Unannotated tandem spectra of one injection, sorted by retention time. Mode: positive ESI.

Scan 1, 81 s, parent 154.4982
(152.957,14.58) (142.990,100.00) (134.946,12.40) (133.984,46.83) (133.948,6.05)
(128.025,4.19) (125.951,5.43) (124.981,4.50) (123.088,4.19) (122.999,4.19)
(113.004,4.34) (109.004,4.50) (104.003,11.01) (94.998,7.75) (87.001,5.12)
(85.996,5.58) (83.060,4.50) (78.986,4.19)

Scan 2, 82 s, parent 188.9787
(176.921,4.43) (174.978,7.29) (170.964,6.58) (159.935,5.44) (158.987,4.72)
(154.972,5.58) (144.091,5.58) (137.012,5.01) (134.947,12.30) (131.979,6.73)
(125.990,5.72) (120.965,4.01) (118.943,4.43) (117.075,4.29) (116.973,4.15)
(102.977,22.31) (97.977,6.87) (84.966,100.00)

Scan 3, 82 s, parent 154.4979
(151.989,7.14) (146.986,8.16) (142.991,100.00) (137.172,8.67) (136.950,7.14)
(133.985,63.53) (132.004,8.42) (125.985,9.69) (119.008,6.63) (112.983,5.87)
(111.083,8.67) (104.000,24.49) (103.928,8.42) (95.023,12.24) (94.998,6.38)
(90.954,10.71) (86.013,7.65) (81.001,13.01)

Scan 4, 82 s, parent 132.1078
(132.111,4.94) (127.004,5.93) (124.978,7.41) (120.986,22.72) (113.134,4.44)
(112.968,3.46) (112.951,5.93) (107.001,8.15) (106.971,8.15) (105.995,12.35)
(105.008,5.93) (104.003,12.10) (86.104,6.17) (84.966,100.00) (84.025,6.92)

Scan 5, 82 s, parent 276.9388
(266.956,12.15) (257.980,9.76) (254.964,12.74) (252.965,62.94) (248.945,8.76)
(236.950,10.36) (234.956,100.00) (230.937,9.76) (217.940,8.17) (216.946,24.90)
(212.925,9.16) (201.924,8.37) (198.929,7.97) (188.980,20.32) (183.930,7.57)
(163.034,10.16) (134.949,8.17) (84.966,16.53)

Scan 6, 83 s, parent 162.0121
(152.959,12.79) (142.990,100.00) (135.953,4.92) (135.002,4.55) (134.052,4.92)
(133.986,37.40) (133.010,4.06) (132.021,4.55) (124.978,13.28) (123.014,4.43)
(120.985,4.18) (115.974,10.09) (115.013,5.66) (104.003,12.55) (97.003,10.09)
(84.966,25.71) (78.995,5.78) (76.006,4.43)

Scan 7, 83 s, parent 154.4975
(142.990,100.00) (137.975,6.26) (134.946,18.31) (133.984,54.00) (124.979,14.25)
(120.973,4.69) (116.938,4.23) (113.006,4.07) (108.067,5.79) (107.953,3.91)
(107.022,4.23) (106.972,3.60) (105.004,3.60) (104.002,4.38) (97.965,3.60)
(97.003,6.57) (84.087,4.07) (82.036,5.63)

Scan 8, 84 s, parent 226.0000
(207.986,20.92) (203.923,12.55) (202.979,16.74) (188.978,12.13) (184.972,30.96)
(175.030,15.89) (174.989,100.00) (174.968,24.27) (166.967,13.81) (156.980,16.74)
(152.956,14.22) (137.052,10.46) (130.945,13.39) (128.959,18.82) (118.945,18.41)
(111.017,12.13) (104.983,12.13) (84.966,49.37)

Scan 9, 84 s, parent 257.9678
(252.959,21.96) (248.942,10.09) (236.956,16.92) (236.144,11.57) (234.954,100.00)
(230.932,14.54) (229.956,9.20) (217.968,12.76) (204.950,16.61) (179.965,13.06)
(172.971,8.91) (163.968,18.40) (142.990,50.73) (133.988,50.15) (97.071,8.91)
(94.998,16.03) (88.954,8.91) (84.970,12.76)

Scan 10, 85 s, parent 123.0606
(123.061,100.00) (115.012,19.76) (105.075,15.64) (105.000,25.66) (104.005,30.08)
(103.028,9.44) (100.952,7.97) (97.962,10.91) (97.033,11.51) (97.001,7.37)
(85.992,11.21) (82.073,6.79) (81.973,7.97) (80.988,7.37) (80.057,64.89)
(79.063,8.85) (78.993,8.56) (78.042,17.70)

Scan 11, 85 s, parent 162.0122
(154.963,4.14) (152.955,6.67) (143.987,9.19) (142.991,100.00) (134.952,16.76)
(133.987,37.11) (133.012,3.96) (131.983,5.40) (124.981,6.30) (115.987,4.68)
(108.011,5.76) (104.002,18.20) (97.976,3.96) (97.003,6.49) (90.953,3.96)
(84.967,22.17) (78.993,4.14) (76.989,3.96)

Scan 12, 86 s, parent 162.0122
(152.957,6.22) (151.997,5.73) (147.129,8.02) (147.001,9.66) (142.990,100.00)
(134.945,7.04) (133.984,34.86) (124.981,10.15) (120.984,10.15) (116.973,6.38)
(114.972,5.40) (107.042,5.24) (104.001,15.38) (100.952,6.87) (94.995,5.56)
(93.026,5.24) (85.992,7.20) (84.968,17.02)

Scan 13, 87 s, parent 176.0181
(170.968,37.92) (167.022,14.50) (166.960,18.22) (158.970,36.79) (158.009,27.88)
(156.975,76.94) (148.970,12.64) (140.966,16.73) (138.966,29.36) (134.949,24.16)
(126.008,18.59) (120.989,17.10) (120.960,14.87) (113.970,15.24) (97.014,41.63)
(95.018,21.56) (88.959,53.16) (84.967,100.00)

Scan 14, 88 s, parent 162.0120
(146.088,7.57) (142.989,100.00) (134.949,16.66) (134.009,8.08) (133.986,65.38)
(133.083,7.07) (128.042,7.32) (125.013,11.11) (124.998,8.08) (124.979,13.38)
(116.977,11.61) (115.975,13.89) (104.002,24.24) (97.002,27.03) (85.980,8.08)
(84.967,16.66) (79.005,8.08) (78.990,12.37)

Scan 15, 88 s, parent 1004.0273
(945.011,10.38) (943.997,30.74) (943.882,4.19) (921.924,4.19) (855.505,3.99)
(842.344,3.99) (825.611,5.19) (809.601,4.59) (693.675,4.79) (666.895,4.99)
(566.934,5.59) (434.952,4.19) (322.853,4.79) (88.080,5.39) (86.103,11.38)
(84.968,17.16) (84.088,100.00) (83.031,4.99)

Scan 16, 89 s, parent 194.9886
(190.977,14.78) (186.939,16.26) (176.984,14.28) (174.988,23.65) (170.967,49.27)
(160.912,11.33) (158.996,11.82) (138.992,15.27) (138.961,19.21) (136.054,17.74)
(135.052,100.00) (129.985,13.31) (124.978,13.79) (116.939,22.17) (107.057,11.82)
(97.002,20.20) (85.969,14.78) (84.965,10.35)

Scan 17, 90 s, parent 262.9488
(252.965,22.79) (252.939,12.87) (244.934,16.91) (242.891,11.77) (240.933,12.13)
(238.915,11.40) (235.950,16.54) (235.039,12.13) (234.952,100.00) (230.221,12.13)
(201.926,16.17) (200.945,17.65) (188.985,11.77) (180.928,11.77) (142.991,11.77)
(135.981,12.13) (128.995,12.13) (84.965,11.40)

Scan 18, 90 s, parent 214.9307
(211.020,14.23) (205.016,12.77) (195.020,12.77) (188.980,21.90) (186.932,13.13)
(176.996,16.06) (174.968,11.32) (170.996,18.25) (156.066,12.04) (153.989,13.50)
(144.987,11.68) (134.979,12.77) (126.979,19.35) (124.983,12.41) (107.973,12.77)
(106.001,12.41) (102.977,18.98) (84.967,100.00)

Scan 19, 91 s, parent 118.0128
(113.009,8.20) (105.050,3.68) (105.002,5.85) (104.002,100.00) (96.999,15.55)
(95.999,5.18) (94.998,4.68) (90.956,5.52) (85.992,17.40) (78.992,2.67)
(76.990,10.20)

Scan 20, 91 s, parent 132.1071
(127.004,4.74) (120.989,11.13) (117.004,7.42) (115.978,4.95) (114.096,5.57)
(113.006,4.33) (105.996,6.81) (105.009,6.39) (104.999,6.81) (104.015,4.33)
(102.977,5.15) (99.014,8.45) (90.958,5.36) (89.003,7.01) (87.108,3.71)
(86.103,17.74) (85.969,12.78) (84.968,100.00)

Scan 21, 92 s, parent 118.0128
(115.014,8.04) (113.006,7.80) (105.003,11.11) (104.002,100.00) (103.974,11.11)
(97.002,24.82) (94.998,18.68) (93.963,5.44) (91.060,6.85) (85.991,28.61)
(78.994,4.49) (76.989,8.04)

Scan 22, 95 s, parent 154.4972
(152.954,6.61) (142.990,100.00) (135.002,7.54) (133.985,28.86) (128.993,5.77)
(127.977,3.16) (125.008,3.26) (124.979,4.19) (115.028,2.98) (113.067,3.35)
(106.972,10.43) (104.002,11.45) (97.966,3.45) (97.008,8.84) (94.996,11.64)
(85.986,3.54) (78.992,4.28) (77.005,3.54)

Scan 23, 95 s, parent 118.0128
(113.009,6.45) (105.854,2.20) (105.007,5.72) (104.003,100.00) (96.999,5.87)
(96.973,3.67) (95.998,3.67) (94.997,39.45) (85.993,10.27) (84.951,2.64)
(76.990,10.41)

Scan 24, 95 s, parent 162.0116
(153.960,6.22) (146.977,10.08) (145.959,6.87) (142.989,100.00) (138.990,7.94)
(135.953,5.80) (134.947,14.81) (133.987,35.84) (124.979,5.80) (122.007,7.29)
(104.003,16.31) (102.974,9.87) (101.955,6.65) (98.000,7.29) (96.997,10.08)
(84.968,18.24) (79.004,6.22) (76.988,7.08)

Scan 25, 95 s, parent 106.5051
(104.504,11.68) (104.155,10.22) (104.002,100.00) (98.442,4.38) (94.994,26.27)
(85.992,19.35)

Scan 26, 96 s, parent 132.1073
(132.108,4.25) (124.982,17.20) (120.988,3.90) (120.930,5.67) (113.010,4.97)
(104.003,20.21) (102.977,24.65) (99.010,5.32) (97.000,3.90) (93.032,3.37)
(89.948,2.31) (86.103,23.75) (85.966,3.55) (84.967,100.00) (84.023,5.50)

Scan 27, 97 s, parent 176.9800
(176.980,71.00) (174.987,15.33) (170.969,50.98) (158.975,15.33) (156.981,12.34)
(152.954,19.67) (150.019,18.99) (142.986,12.67) (140.965,12.67) (134.947,14.66)
(125.008,16.33) (100.951,13.00) (97.013,49.66) (95.015,21.00) (90.048,11.66)
(88.957,24.67) (84.967,100.00) (79.005,23.67)

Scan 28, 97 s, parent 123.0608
(123.061,100.00) (116.936,24.13) (115.973,23.45) (113.006,36.55) (108.004,16.55)
(104.000,73.78) (97.002,31.03) (96.058,19.31) (81.062,15.86) (80.057,75.88)
(79.005,14.48) (78.040,40.70)

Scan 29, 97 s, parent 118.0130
(114.008,7.81) (113.010,4.15) (104.003,100.00) (98.999,4.82) (97.002,9.80)
(96.981,4.32) (95.001,10.13) (91.063,9.30) (85.993,9.47) (78.994,7.81)
(76.991,5.65)

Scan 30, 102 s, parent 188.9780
(170.975,7.52) (156.962,6.84) (152.963,12.52) (146.987,7.29) (146.066,8.20)
(143.079,9.80) (134.986,11.16) (121.975,9.11) (121.092,7.75) (120.986,9.80)
(120.966,6.84) (118.071,24.15) (113.972,11.16) (108.971,7.97) (103.057,7.06)
(102.976,37.57) (97.975,13.67) (84.967,100.00)

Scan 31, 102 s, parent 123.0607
(123.061,100.00) (111.033,28.00) (106.969,29.00) (106.038,25.00) (105.038,22.00)
(104.002,87.99) (103.987,71.00) (99.011,23.00) (97.056,22.00) (97.015,42.99)
(97.001,32.01) (96.053,25.00) (94.996,77.98) (88.031,34.01) (83.054,21.00)
(81.059,21.00) (80.056,85.99) (78.042,25.00)

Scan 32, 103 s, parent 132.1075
(132.108,9.52) (124.980,6.85) (121.991,4.19) (117.916,6.29) (115.976,6.67)
(113.974,4.19) (107.995,5.71) (105.997,6.48) (105.052,5.71) (104.919,4.38)
(104.003,21.34) (103.980,3.62) (102.976,24.76) (97.006,5.91) (95.000,28.20)
(89.946,3.81) (84.967,100.00) (80.021,7.24)

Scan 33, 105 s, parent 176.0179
(158.971,33.33) (157.961,14.23) (156.967,65.97) (152.956,16.32) (140.964,26.03)
(138.960,42.37) (134.947,18.75) (133.988,21.87) (125.009,36.12) (113.972,25.35)
(106.999,21.19) (102.975,25.68) (97.014,56.93) (90.958,21.19) (88.959,15.62)
(86.013,12.84) (84.967,100.00) (79.004,59.02)

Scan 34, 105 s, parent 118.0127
(116.008,7.34) (113.008,5.87) (108.960,4.64) (104.002,100.00) (103.059,4.16)
(100.949,7.82) (97.002,18.09) (95.999,5.38) (95.001,21.28) (85.993,6.60)
(84.970,6.11) (79.004,8.31) (78.991,5.38) (78.976,5.13) (76.987,7.82)

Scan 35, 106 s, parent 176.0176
(170.966,18.15) (158.976,27.81) (157.965,18.15) (156.968,100.00) (152.960,30.50)
(148.033,11.96) (143.988,11.96) (140.965,18.53) (135.003,18.92) (134.947,27.41)
(128.992,18.92) (102.976,15.05) (102.955,12.74) (97.013,27.81) (92.958,27.81)
(90.955,18.92) (84.967,94.21) (79.004,37.83)

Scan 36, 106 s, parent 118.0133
(115.014,5.72) (113.005,7.78) (112.963,10.75) (108.964,7.09) (105.000,7.55)
(104.002,100.00) (103.060,6.18) (100.960,6.87) (97.003,8.47) (94.997,37.77)
(94.972,5.72) (90.951,6.18) (85.991,5.72) (80.056,4.58) (79.063,6.18)
(78.992,13.05) (76.989,13.05) (74.962,9.84)

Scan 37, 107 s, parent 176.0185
(170.971,15.81) (166.963,15.41) (157.963,17.39) (156.969,82.55) (152.953,19.36)
(138.958,34.38) (134.996,18.58) (134.947,29.64) (125.005,26.87) (116.981,16.99)
(106.998,21.33) (102.977,44.26) (97.016,59.68) (88.962,20.94) (88.022,15.01)
(84.968,100.00) (79.004,43.86) (78.989,29.64)

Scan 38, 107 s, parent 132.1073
(120.987,13.40) (115.975,6.19) (114.010,4.98) (113.008,3.27) (111.969,5.33)
(106.001,10.48) (105.007,3.44) (104.076,5.67) (104.002,12.72) (102.980,12.89)
(99.013,5.50) (97.010,4.47) (90.948,3.27) (86.103,12.37) (84.967,100.00)
(79.993,4.81) (79.007,6.02) (74.986,3.78)

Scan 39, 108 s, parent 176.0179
(172.975,22.45) (158.980,22.72) (156.968,48.67) (152.955,13.37) (147.008,16.04)
(142.992,19.78) (140.962,13.64) (135.950,12.03) (135.010,12.30) (125.008,46.77)
(115.014,12.56) (106.997,10.96) (102.976,20.86) (97.014,25.66) (95.017,25.66)
(88.999,13.64) (84.966,100.00) (79.006,42.25)

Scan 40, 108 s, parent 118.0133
(115.010,5.13) (113.006,15.98) (105.920,2.17) (105.008,4.34) (104.002,100.00)
(103.061,3.55) (102.061,4.54) (96.998,10.65) (94.997,32.74) (91.069,7.50)
(91.055,9.86) (85.991,5.13) (81.985,8.09) (78.992,9.08) (76.987,17.94)
(74.959,5.13)

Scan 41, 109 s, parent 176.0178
(163.924,16.49) (156.969,37.92) (152.960,29.13) (144.985,15.38) (140.966,20.33)
(138.978,18.13) (135.003,19.24) (134.952,20.88) (132.993,14.84) (125.008,72.53)
(120.988,18.13) (108.960,19.24) (102.978,23.08) (97.013,55.52) (88.989,15.93)
(87.988,14.29) (84.968,100.00) (79.006,47.26)

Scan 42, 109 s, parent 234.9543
(234.954,100.00) (216.945,26.46) (214.935,4.33) (205.082,4.66) (204.948,6.65)
(203.946,7.32) (198.931,11.32) (194.940,5.33) (191.945,4.99) (186.941,5.82)
(179.125,4.99) (172.975,9.15) (169.943,11.48) (168.929,6.82) (139.948,5.33)
(135.005,4.99) (134.945,7.32) (88.999,4.66)

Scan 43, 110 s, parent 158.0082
(152.959,4.23) (151.995,6.79) (144.987,2.99) (143.988,9.21) (142.989,100.00)
(134.947,6.56) (133.986,58.59) (125.978,4.23) (125.006,3.47) (124.981,11.21)
(116.983,3.28) (115.014,3.28) (106.998,4.46) (104.002,16.58) (97.003,7.60)
(94.999,3.37) (79.005,2.90) (78.992,3.85)

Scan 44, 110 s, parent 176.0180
(163.942,17.71) (158.979,35.92) (156.968,85.39) (152.955,33.83) (144.988,28.64)
(138.968,50.00) (134.949,32.28) (125.006,51.56) (106.997,25.51) (104.058,24.47)
(102.979,26.04) (101.000,24.47) (97.014,27.60) (92.956,30.19) (88.959,21.88)
(85.072,19.79) (84.967,100.00) (78.989,42.69)

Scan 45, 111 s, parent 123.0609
(123.061,100.00) (106.971,12.81) (105.089,6.40) (105.073,6.80) (104.989,15.20)
(104.001,38.40) (100.943,8.00) (97.012,14.00) (96.048,26.00) (94.997,39.21)
(93.026,7.20) (84.965,8.40) (80.056,34.01) (79.062,12.40) (78.043,18.40)

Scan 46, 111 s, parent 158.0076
(152.959,8.00) (143.989,10.87) (142.990,100.00) (136.001,2.73) (134.989,3.42)
(134.948,3.84) (133.985,43.90) (125.008,3.88) (124.980,7.63) (115.975,7.12)
(106.997,2.64) (106.937,2.31) (104.002,6.48) (98.001,4.90) (97.015,6.89)
(97.002,2.36) (94.995,4.44) (79.005,7.21)

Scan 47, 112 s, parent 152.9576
(152.958,100.00) (143.126,7.96) (136.005,12.46) (135.094,9.69) (134.946,40.14)
(131.060,6.23) (124.020,11.42) (116.939,33.23) (115.014,14.88) (113.006,5.54)
(105.010,8.31) (104.005,20.76) (99.015,13.49) (97.014,29.76) (96.051,11.42)
(89.948,9.00) (80.057,9.34) (78.999,7.61)

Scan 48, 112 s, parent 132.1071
(124.979,4.23) (122.023,4.51) (120.988,2.11) (119.902,3.80) (104.008,8.59)
(102.976,8.45) (102.955,3.24) (101.023,3.38) (96.994,6.62) (95.001,6.34)
(87.001,6.62) (86.964,2.68) (86.103,14.78) (84.967,100.00)

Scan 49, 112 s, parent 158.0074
(152.958,6.60) (151.997,6.08) (144.990,5.18) (143.988,6.60) (142.989,100.00)
(142.959,5.33) (134.984,6.18) (134.949,5.02) (133.985,59.23) (125.008,9.09)
(124.979,12.36) (116.984,4.12) (115.974,10.67) (106.999,5.81) (104.003,9.41)
(97.014,10.41) (97.001,5.39) (79.005,5.81)

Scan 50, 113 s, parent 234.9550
(234.956,100.00) (216.944,9.94) (213.934,6.16) (204.949,8.15) (203.944,6.96)
(201.930,5.76) (198.937,13.32) (174.987,5.17) (170.967,5.57) (169.937,9.54)
(166.914,5.57) (163.033,5.17) (150.933,5.17) (145.055,5.17) (118.074,5.57)
(108.973,5.76) (102.975,5.57) (77.019,5.17)

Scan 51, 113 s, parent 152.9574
(152.959,100.00) (134.945,67.72) (128.986,9.12) (126.062,11.23) (125.101,8.42)
(125.008,39.65) (117.944,12.28) (116.937,27.37) (104.006,16.14) (97.994,9.12)
(97.014,33.69) (95.095,8.42) (89.001,8.77) (86.996,8.77) (82.071,9.83)
(79.004,24.91) (76.987,13.68) (75.015,9.47)

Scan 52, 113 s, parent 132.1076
(123.020,5.99) (122.003,5.99) (116.933,6.82) (116.000,4.75) (115.967,6.20)
(106.968,5.79) (106.048,4.34) (104.970,3.51) (104.002,6.40) (102.976,35.13)
(100.952,3.72) (97.013,7.23) (88.001,3.72) (86.999,5.58) (86.104,15.91)
(85.993,5.99) (85.971,7.03) (84.967,100.00)

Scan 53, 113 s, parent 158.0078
(152.957,4.28) (151.993,5.47) (143.991,5.97) (142.989,100.00) (134.982,5.36)
(133.985,56.40) (125.009,6.49) (124.980,8.52) (115.974,5.86) (115.010,2.64)
(107.001,2.64) (106.969,4.94) (104.002,11.35) (97.014,10.97) (94.998,6.99)
(90.954,3.03) (79.005,5.75) (78.992,3.05)

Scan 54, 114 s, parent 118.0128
(115.011,6.71) (113.008,14.62) (104.003,100.00) (97.002,7.57) (96.005,8.44)
(95.096,2.93) (94.994,15.66) (90.958,9.64) (88.961,3.61) (85.993,20.48)
(84.967,5.68) (78.995,8.61)

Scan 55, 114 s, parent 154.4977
(152.958,6.85) (151.994,9.97) (142.990,66.99) (141.059,6.54) (141.011,8.41)
(134.991,10.28) (134.948,22.74) (133.984,100.00) (125.969,6.23) (124.983,21.50)
(122.024,6.85) (104.002,51.07) (100.028,6.23) (97.004,36.45) (94.981,10.59)
(90.939,6.85) (84.027,10.59) (79.003,9.97)

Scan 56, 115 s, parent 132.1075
(124.982,35.89) (122.016,6.68) (120.984,18.81) (120.020,6.43) (113.972,5.20)
(108.014,5.69) (106.970,9.16) (106.003,7.92) (105.011,5.94) (104.000,7.18)
(102.976,33.91) (97.001,6.93) (86.104,17.58) (85.968,5.69) (84.967,100.00)
(84.018,7.43) (79.006,8.66) (74.983,5.94)

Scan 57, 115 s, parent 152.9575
(152.960,100.00) (134.945,89.65) (132.863,18.62) (123.014,13.79) (119.039,15.17)
(116.938,95.17) (107.957,19.31) (106.011,42.07) (104.003,14.48) (102.029,17.24)
(97.013,58.64) (95.058,23.45) (94.999,15.17) (92.955,17.24) (90.951,16.55)
(88.998,31.71) (88.001,13.79) (79.004,35.18)

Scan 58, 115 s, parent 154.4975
(152.962,6.01) (151.994,13.53) (142.990,100.00) (134.998,12.45) (134.085,5.80)
(133.985,43.77) (125.996,8.15) (119.010,5.15) (117.012,7.51) (113.006,5.58)
(104.004,9.01) (96.996,10.52) (95.001,8.80) (84.089,5.36) (84.043,4.93)
(82.020,7.29) (78.992,6.44) (76.987,6.22)

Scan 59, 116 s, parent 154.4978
(152.959,4.23) (142.990,100.00) (136.997,4.35) (134.945,5.87) (134.098,6.11)
(133.985,59.47) (107.959,4.93) (106.970,3.52) (104.002,10.22) (101.025,3.52)
(100.948,3.64) (99.053,3.88) (97.014,8.11) (95.094,3.99) (94.997,4.70)
(90.953,4.82) (78.992,3.99) (76.988,3.76)

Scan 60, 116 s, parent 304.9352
(281.930,14.51) (276.945,12.26) (276.919,12.59) (275.891,10.00) (266.898,14.51)
(265.906,22.58) (264.914,17.42) (264.869,10.97) (263.908,100.00) (261.931,10.00)
(256.249,12.26) (254.919,9.68) (245.896,28.71) (237.934,12.90) (234.960,13.87)
(223.932,8.71) (194.957,9.36) (157.053,9.03)

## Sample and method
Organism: Mus musculus
Instrument: impact
Extract: organic (dichloromethane:methanol 3:1)
Time: 8 weeks post-infection
Treatment: Leishmania major infection
Material: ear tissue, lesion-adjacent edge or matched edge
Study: Leishmania major ear infection Apr 2017
